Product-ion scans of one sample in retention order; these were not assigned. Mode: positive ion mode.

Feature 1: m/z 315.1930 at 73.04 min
strong (over 25%) | 254.2120 / 254.2483 / 269.2667
weak (up to 25%) | 62.9825 / 84.0814 / 84.9382 / 90.9771 / 102.9486 / 116.9644 / 118.9433 / 144.9950 / 163.0061 / 197.9201 / 215.0899 / 218.1908 / 240.2324 / 255.1567 / 255.2151 / 268.2642 / 270.2433 / 270.2707

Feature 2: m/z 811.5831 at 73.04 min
strong (over 25%) | 90.9770 / 146.9816 / 158.9642 / 184.0732 / 216.9225 / 226.9513 / 305.0997 / 779.5574
weak (up to 25%) | 57.0341 / 57.0705 / 59.0498 / 62.9824 / 69.0707 / 71.0861 / 80.9485 / 83.0863 / 86.0970 / 167.9794 / 185.9907 / 198.9573 / 206.1558 / 218.9189 / 257.0777 / 307.7441 / 383.1806 / 438.2255 / 455.1488 / 458.0693 / 471.2368 / 675.6567 / 689.5295 / 705.5197 / 717.5228 / 737.5427 / 780.5618 / 783.4916

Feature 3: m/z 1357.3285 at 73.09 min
strong (over 25%) | 1357.3274
weak (up to 25%) | 101.9345 / 146.9822 / 158.9642 / 167.9799 / 216.9247 / 226.9512 / 287.2979 / 477.1552 / 685.4420 / 687.4878 / 734.4698 / 768.4951 / 786.5099 / 794.5106 / 839.9918 / 1311.7051 / 1341.3314 / 1342.3346

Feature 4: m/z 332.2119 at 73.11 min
strong (over 25%) | 270.2698 / 332.2123
weak (up to 25%) | 80.9484 / 98.9846 / 268.2635 / 269.2667 / 271.2728

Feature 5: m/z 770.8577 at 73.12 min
strong (over 25%) | 90.9771 / 158.9645 / 184.0736 / 226.9516 / 482.7555 / 496.7713
weak (up to 25%) | 80.9483 / 86.0969 / 146.9812 / 167.9805 / 168.0788 / 216.9230 / 218.9194 / 227.9554 / 362.9264 / 440.7098 / 454.7199 / 468.7397 / 470.7148 / 480.7519 / 483.7556 / 484.7331 / 494.7796 / 497.7693 / 498.7488 / 508.7194 / 512.7650 / 516.7620 / 528.7623 / 530.7755 / 540.8143 / 542.7754 / 558.8041 / 564.7794 / 572.8217 / 578.7961

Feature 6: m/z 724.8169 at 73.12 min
strong (over 25%) | 80.9481 / 90.9772 / 158.9639 / 216.9227 / 226.9513 / 454.7214 / 456.7035 / 468.7395 / 482.7538 / 562.6921 / 576.7047
weak (up to 25%) | 59.0499 / 95.0863 / 198.9561 / 218.9213 / 440.7092 / 472.6935 / 474.7163 / 480.7573 / 484.7321 / 490.7628 / 502.7434 / 504.7758 / 519.7684 / 522.7326 / 544.7927 / 548.6757 / 549.8159 / 555.7892 / 561.6847 / 564.6711 / 578.6865 / 590.7233 / 592.7016 / 594.6925 / 622.7073

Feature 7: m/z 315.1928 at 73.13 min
strong (over 25%) | 254.2119 / 254.2481 / 269.2668
weak (up to 25%) | 62.9825 / 66.9922 / 66.9961 / 80.9486 / 84.9382 / 90.9771 / 102.9486 / 116.9639 / 132.9589 / 144.9949 / 163.0059 / 197.9202 / 215.0893 / 218.1909 / 220.8834 / 240.2326 / 255.1572 / 255.2161 / 255.2511 / 268.2643 / 270.2430 / 270.2698 / 308.8077

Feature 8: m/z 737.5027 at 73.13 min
strong (over 25%) | 737.5020
weak (up to 25%) | 59.0499 / 80.9484 / 82.9456 / 86.0968 / 90.0517 / 90.9771 / 120.9667 / 146.9821 / 158.9643 / 164.0082 / 216.9229 / 218.9203 / 226.9519 / 309.8225 / 313.2735 / 339.1574 / 595.4738 / 596.4755 / 705.5570 / 730.0238

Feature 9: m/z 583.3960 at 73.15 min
strong (over 25%) | 583.3967
weak (up to 25%) | 57.9355 / 61.0341 / 80.9486 / 82.9455 / 90.9771 / 107.9671 / 158.9642 / 191.9035 / 216.9223 / 226.9521 / 233.8152 / 243.9428 / 264.7524 / 444.4813 / 515.2624 / 516.2697

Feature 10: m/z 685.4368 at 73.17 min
strong (over 25%) | 685.4356
weak (up to 25%) | 59.0499 / 80.9483 / 82.9456 / 87.9183 / 89.0673 / 90.9771 / 158.9642 / 208.8930 / 216.9226 / 218.9195 / 226.9517 / 237.0648 / 272.2479 / 359.0289 / 383.7857 / 396.2456 / 435.2105 / 632.8999 / 651.9900

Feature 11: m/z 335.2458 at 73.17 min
strong (over 25%) | 238.2165 / 274.1928 / 303.1413
weak (up to 25%) | 57.0706 / 62.9825 / 80.9485 / 82.9453 / 90.9771 / 102.9486 / 114.9485 / 116.9641 / 118.9435 / 119.9513 / 121.9666 / 132.9589 / 144.9588 / 163.0060 / 203.8816 / 208.8826 / 209.8910 / 219.8757 / 220.8840 / 225.8846 / 226.8946 / 236.8780 / 250.8940 / 253.8811 / 254.8885 / 264.9095 / 275.1965 / 285.8150 / 308.8086 / 309.8166 / 320.9060 / 324.8591 / 324.8996

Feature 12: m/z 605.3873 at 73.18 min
strong (over 25%) | 605.3876
weak (up to 25%) | 80.9484 / 82.9454 / 90.9770 / 158.9642 / 206.8940 / 216.9224 / 218.9200 / 226.9517 / 264.8528 / 272.9473 / 276.1147 / 277.0824

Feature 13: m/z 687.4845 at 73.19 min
strong (over 25%) | 169.9954 / 687.4821
weak (up to 25%) | 57.0707 / 59.0500 / 69.0710 / 80.9484 / 82.9456 / 90.9772 / 151.9856 / 158.9643 / 194.0395 / 216.9241 / 218.9199 / 226.9515 / 278.8967 / 288.9240 / 315.8246 / 335.7307 / 338.1841 / 547.4726

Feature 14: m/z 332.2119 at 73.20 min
strong (over 25%) | 270.2697 / 332.2122
weak (up to 25%) | 98.9845 / 268.2635 / 269.2667 / 271.2730

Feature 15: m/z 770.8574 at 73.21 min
strong (over 25%) | 90.9771 / 158.9642 / 184.0737 / 226.9517 / 468.7382 / 482.7554 / 496.7718
weak (up to 25%) | 59.0501 / 80.9485 / 82.9454 / 86.0972 / 167.9800 / 168.0786 / 216.9233 / 440.7103 / 454.7221 / 456.7035 / 469.7361 / 470.7178 / 480.7548 / 481.7643 / 484.7325 / 488.7296 / 495.7703 / 497.7673 / 498.7495 / 512.7670 / 515.7603 / 516.7606 / 528.7636 / 530.7746 / 542.7781 / 558.8093 / 564.7775 / 572.8262 / 578.7994

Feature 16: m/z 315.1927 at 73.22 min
strong (over 25%) | 254.2119 / 254.2480 / 269.2667
weak (up to 25%) | 62.9823 / 70.0658 / 80.9483 / 84.0812 / 84.9381 / 90.9771 / 102.9486 / 116.9642 / 118.9432 / 144.9949 / 159.0134 / 163.0056 / 197.9196 / 215.0893 / 218.1898 / 225.8865 / 240.2319 / 255.1568 / 255.2155 / 255.2513 / 268.2635 / 270.2427 / 270.2705 / 308.8081

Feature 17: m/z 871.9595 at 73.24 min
strong (over 25%) | 90.9770 / 146.9816 / 226.9515 / 481.8725 / 495.8889
weak (up to 25%) | 69.0706 / 80.9483 / 82.9456 / 83.0861 / 86.0969 / 95.0858 / 158.9646 / 185.9913 / 216.9230 / 218.9200 / 352.8982 / 355.8963 / 369.9103 / 405.8234 / 409.8197 / 423.8333 / 425.8118 / 437.8473 / 439.8305 / 467.8556 / 469.8381 / 470.8426 / 483.8558 / 493.8970 / 494.8948 / 496.8907 / 578.8474 / 621.4888 / 687.4807 / 729.4715 / 839.6057

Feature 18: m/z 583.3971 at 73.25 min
strong (over 25%) | 583.3973
weak (up to 25%) | 80.9484 / 82.9455 / 90.9771 / 101.0599 / 107.9673 / 111.9072 / 158.9641 / 175.9541 / 216.9241 / 218.9187 / 226.9520 / 242.8146 / 256.9184 / 515.2651

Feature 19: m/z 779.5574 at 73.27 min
strong (over 25%) | 705.5208 / 747.5309 / 779.5576
weak (up to 25%) | 57.0705 / 80.9482 / 86.0969 / 90.9771 / 120.9663 / 146.9818 / 158.9640 / 164.0083 / 216.9232 / 218.9204 / 226.9514 / 595.4658 / 706.5224 / 715.5039 / 746.5931 / 748.5349 / 749.5499

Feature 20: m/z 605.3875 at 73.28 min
strong (over 25%) | 605.3876
weak (up to 25%) | 62.9824 / 80.9485 / 82.9452 / 90.9772 / 128.9533 / 158.9640 / 196.8658 / 206.8941 / 216.9226 / 226.9520 / 242.8857 / 264.8507 / 272.9446

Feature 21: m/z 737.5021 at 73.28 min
strong (over 25%) | 737.5024
weak (up to 25%) | 59.0499 / 80.9485 / 82.9457 / 90.9771 / 103.8883 / 113.8757 / 120.9664 / 130.8956 / 146.9819 / 147.0118 / 158.9643 / 164.0081 / 216.9236 / 218.9202 / 226.9513 / 248.1846 / 313.2751 / 339.1596 / 397.1038 / 494.7432 / 573.4923 / 575.5025 / 595.4739 / 596.4725 / 707.4164

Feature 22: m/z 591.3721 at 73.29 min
strong (over 25%) | 591.3705
weak (up to 25%) | 71.0862 / 80.9483 / 82.9453 / 86.0967 / 90.9771 / 158.9639 / 180.9706 / 216.9217 / 218.9184 / 226.9505 / 278.1764 / 288.7251 / 312.3745 / 384.6824 / 474.2517 / 487.3171 / 543.2278 / 545.3638

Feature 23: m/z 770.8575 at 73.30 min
strong (over 25%) | 90.9772 / 158.9641 / 184.0734 / 226.9516 / 482.7544 / 496.7697
weak (up to 25%) | 80.9484 / 82.9452 / 167.9799 / 168.0788 / 216.9228 / 218.9191 / 440.7092 / 454.7202 / 468.7387 / 470.7184 / 472.6965 / 481.7594 / 483.7520 / 484.7359 / 495.7730 / 497.7648 / 498.7540 / 502.7434 / 508.7177 / 510.7836 / 512.7668 / 513.7732 / 516.7592 / 528.7605 / 530.7765 / 542.7730 / 558.8069 / 564.7831 / 572.8220 / 578.7969

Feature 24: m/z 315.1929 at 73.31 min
strong (over 25%) | 254.2122 / 254.2483 / 269.2667
weak (up to 25%) | 62.9825 / 80.9486 / 84.9381 / 90.9772 / 102.9487 / 116.9642 / 119.9515 / 132.9591 / 144.9952 / 163.0058 / 197.9204 / 208.8837 / 218.1900 / 220.8848 / 240.2320 / 255.1568 / 255.2152 / 255.2519 / 268.2622 / 270.2429 / 270.2711 / 308.8099

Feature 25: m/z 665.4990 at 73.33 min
strong (over 25%) | 148.0134 / 540.4753 / 558.4856
weak (up to 25%) | 80.9484 / 90.9771 / 101.9717 / 130.0029 / 158.9645 / 167.0553 / 198.9566 / 216.9230 / 225.0440 / 226.9511 / 239.0953 / 500.4831 / 541.4794 / 548.6731 / 559.4895

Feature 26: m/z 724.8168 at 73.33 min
strong (over 25%) | 80.9484 / 90.9771 / 158.9636 / 216.9224 / 226.9519 / 454.7216 / 456.7035 / 468.7383 / 482.7562 / 484.7339 / 562.6908 / 576.7061 / 578.6859
weak (up to 25%) | 198.9563 / 218.9210 / 472.6941 / 474.7136 / 486.7158 / 502.7452 / 504.7767 / 508.7162 / 519.7656 / 522.7344 / 526.7787 / 541.7711 / 544.7938 / 547.6769 / 548.6773 / 549.8136 / 555.7848 / 556.7183 / 560.6816 / 590.7195 / 592.7024 / 608.6941 / 687.4804

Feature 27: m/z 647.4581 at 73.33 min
strong (over 25%) | 647.4567
weak (up to 25%) | 57.0707 / 59.0499 / 62.9825 / 71.0864 / 77.9415 / 80.9484 / 82.9454 / 90.9772 / 141.1736 / 147.1170 / 158.9643 / 198.9559 / 216.9230 / 218.9204 / 226.9517 / 237.0161 / 291.1145 / 347.1788 / 347.2140 / 385.2280 / 403.2393 / 441.2915 / 442.2929 / 512.6551 / 527.3896 / 591.3904

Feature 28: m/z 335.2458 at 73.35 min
strong (over 25%) | 219.8752 / 238.2166 / 274.1929 / 303.1407
weak (up to 25%) | 51.9407 / 62.9824 / 72.9376 / 80.9485 / 82.9454 / 90.9771 / 102.9484 / 116.9640 / 119.9512 / 132.9587 / 144.9594 / 201.8647 / 203.8812 / 208.8828 / 220.8843 / 225.8855 / 226.8946 / 236.8775 / 250.8940 / 252.8936 / 253.8793 / 254.8886 / 264.9100 / 275.1971 / 285.8152 / 297.8159 / 308.8082 / 309.8146 / 320.9055 / 324.8560 / 324.9000 / 326.8187

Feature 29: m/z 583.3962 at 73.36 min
strong (over 25%) | 583.3970
weak (up to 25%) | 59.0499 / 80.9485 / 82.9456 / 90.9770 / 97.0858 / 101.0602 / 107.9673 / 158.9641 / 175.9555 / 226.9517 / 236.8819 / 243.9419 / 326.2317 / 418.3297 / 434.4704 / 436.2892 / 512.7006 / 515.2636

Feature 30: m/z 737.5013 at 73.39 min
strong (over 25%) | 737.5024
weak (up to 25%) | 57.0707 / 59.0498 / 62.9825 / 71.0863 / 80.9483 / 90.9771 / 120.9664 / 137.1203 / 146.9821 / 158.9643 / 164.0088 / 216.9221 / 218.9196 / 226.9521 / 343.7253 / 393.8149 / 421.0938 / 458.1284 / 496.5948 / 595.4704 / 596.4768

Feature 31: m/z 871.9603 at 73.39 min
strong (over 25%) | 90.9771 / 226.9517 / 481.8726 / 495.8897
weak (up to 25%) | 80.9484 / 81.0707 / 83.0860 / 86.0969 / 95.0858 / 97.1018 / 146.9819 / 158.9639 / 216.9231 / 218.9206 / 320.9379 / 355.8977 / 369.9097 / 405.8202 / 409.8187 / 411.7933 / 423.8311 / 437.8474 / 469.8376 / 482.8728 / 483.8553 / 493.8932 / 494.8965 / 495.9623 / 496.8944 / 621.4862 / 687.4821 / 688.4802 / 689.5829 / 734.4734 / 735.4777 / 823.4810

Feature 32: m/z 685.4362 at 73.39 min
strong (over 25%) | 685.4360
weak (up to 25%) | 57.0705 / 62.9826 / 80.9484 / 82.9453 / 90.9772 / 158.9643 / 197.9952 / 208.8921 / 216.9230 / 218.9197 / 226.9516 / 359.0293 / 448.7784 / 626.7781 / 670.4044

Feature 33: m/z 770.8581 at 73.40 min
strong (over 25%) | 90.9771 / 158.9641 / 184.0734 / 226.9514 / 468.7380 / 482.7548 / 496.7707
weak (up to 25%) | 80.9484 / 146.9817 / 167.9799 / 168.0785 / 185.9904 / 216.9228 / 218.9197 / 362.9270 / 454.7247 / 470.7172 / 472.6992 / 481.7597 / 483.7525 / 484.7353 / 488.7285 / 489.3532 / 495.7738 / 497.7672 / 498.7505 / 502.7437 / 508.7153 / 512.7665 / 516.7604 / 530.7756 / 542.7776 / 558.8045 / 564.7776 / 572.8214 / 578.7950

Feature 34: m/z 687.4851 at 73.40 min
strong (over 25%) | 687.4813
weak (up to 25%) | 59.0498 / 62.9825 / 80.9484 / 82.9456 / 90.9771 / 146.9817 / 151.9855 / 158.9638 / 169.9952 / 216.9229 / 218.9206 / 226.9511 / 236.9820 / 288.9229 / 311.2560 / 319.8043 / 330.2986 / 418.2891 / 532.0071 / 547.4727 / 555.6776 / 683.4992

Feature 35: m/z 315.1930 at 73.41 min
strong (over 25%) | 254.2117 / 254.2480 / 269.2669
weak (up to 25%) | 62.9824 / 84.0813 / 84.9382 / 90.9772 / 102.9486 / 116.9643 / 132.9590 / 144.9948 / 163.0056 / 197.9203 / 220.8833 / 240.2331 / 255.1569 / 255.2147 / 255.2524 / 268.2636 / 270.2426 / 270.2700 / 308.8094

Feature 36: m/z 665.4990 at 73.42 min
strong (over 25%) | 148.0134 / 540.4756 / 558.4859
weak (up to 25%) | 62.9823 / 80.9485 / 90.9772 / 101.9719 / 130.0029 / 158.9640 / 198.9567 / 216.9230 / 226.9516 / 500.4831 / 541.4782 / 559.4890

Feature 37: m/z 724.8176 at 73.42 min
strong (over 25%) | 80.9483 / 90.9771 / 158.9643 / 216.9223 / 226.9513 / 454.7226 / 456.7027 / 468.7381 / 482.7535 / 484.7332 / 502.7466 / 504.7725 / 505.7555 / 519.7646 / 541.7695 / 548.6763 / 560.6839 / 562.6870 / 576.7035 / 578.6876 / 622.7109
weak (up to 25%) | 198.9567 / 218.9193 / 474.7101 / 486.7103 / 488.7257 / 522.7341 / 544.7903 / 546.6619 / 549.8096 / 555.7906 / 577.6873 / 590.7184 / 592.7045 / 594.6804 / 687.4811

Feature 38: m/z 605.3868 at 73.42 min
strong (over 25%) | 605.3871
weak (up to 25%) | 59.0499 / 62.9825 / 80.9485 / 82.9453 / 90.9771 / 128.9533 / 158.9641 / 198.9568 / 206.8936 / 216.9227 / 218.9196 / 226.9521 / 236.9379 / 430.2284 / 590.4440

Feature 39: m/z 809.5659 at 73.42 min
strong (over 25%) | 146.9816 / 735.5321 / 736.5375
weak (up to 25%) | 57.0706 / 59.0498 / 71.0862 / 80.9484 / 81.0702 / 86.0970 / 90.9772 / 95.0857 / 158.9643 / 179.0314 / 184.0736 / 216.9225 / 218.9203 / 226.9512 / 244.0706 / 287.0879 / 603.5338 / 604.5390 / 625.5155 / 626.5187 / 777.5385 / 779.5508 / 780.5649

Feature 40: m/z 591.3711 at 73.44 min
strong (over 25%) | 591.3709
weak (up to 25%) | 53.9534 / 63.0787 / 80.9485 / 82.9453 / 89.0598 / 90.9772 / 154.0107 / 158.9638 / 216.9217 / 218.9189 / 226.9516 / 237.0011 / 242.3020 / 385.7429 / 423.8837 / 429.1000 / 545.3651

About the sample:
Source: Bathymodiolus brooksi
Acquired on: Q Exactive
Preparation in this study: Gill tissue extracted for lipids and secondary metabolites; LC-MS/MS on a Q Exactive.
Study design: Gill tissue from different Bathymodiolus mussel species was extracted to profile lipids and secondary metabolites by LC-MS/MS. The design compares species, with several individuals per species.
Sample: material: gill tissue
Dataset: Bathymodiolus comp
Repository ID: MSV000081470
